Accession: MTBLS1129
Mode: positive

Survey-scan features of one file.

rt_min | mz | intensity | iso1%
4.09 | 528.160 | 1.2e5 | 65
4.09 | 535.494 | 1.1e5 | 67
4.09 | 641.372 | 9.5e4 | -
4.09 | 784.965 | 9.4e4 | -
4.09 | 795.467 | 8.7e4 | 115
4.09 | 644.175 | 8.3e4 | -
4.09 | 624.782 | 8.1e4 | -
4.09 | 529.819 | 8.0e4 | 110
4.09 | 533.826 | 7.3e4 | -
4.09 | 645.174 | 7.1e4 | -
4.09 | 789.967 | 6.6e4 | -
4.09 | 640.773 | 6.4e4 | -
4.09 | 525.154 | 6.2e4 | -
4.09 | 789.234 | 5.9e4 | -
4.09 | 516.813 | 5.7e4 | -
4.09 | 637.366 | 5.2e4 | -
4.09 | 731.780 | 4.2e4 | 92
4.09 | 543.672 | 1.3e5 | 57
4.09 | 543.835 | 1.3e5 | 59
4.09 | 544.666 | 1.3e5 | -
4.09 | 640.973 | 1.2e5 | -
4.09 | 788.984 | 1.2e5 | 60
4.09 | 806.728 | 1.2e5 | -
4.09 | 645.373 | 1.1e5 | 49
4.09 | 520.651 | 1.1e5 | -
4.09 | 649.577 | 8.6e4 | -
4.09 | 652.980 | 8.5e4 | -
4.09 | 542.181 | 8.1e4 | -
4.09 | 650.380 | 7.7e4 | -
4.09 | 539.517 | 6.8e4 | -
4.09 | 692.920 | 6.0e4 | -
4.09 | 791.467 | 5.9e4 | -
4.09 | 651.377 | 5.7e4 | -
4.10 | 652.208 | 1.2e5 | -
4.10 | 542.837 | 1.2e5 | -
4.10 | 815.008 | 1.2e5 | -
4.10 | 649.775 | 1.1e5 | -
4.10 | 539.997 | 1.1e5 | -
4.10 | 816.996 | 1.1e5 | -
4.10 | 658.384 | 1.1e5 | 57
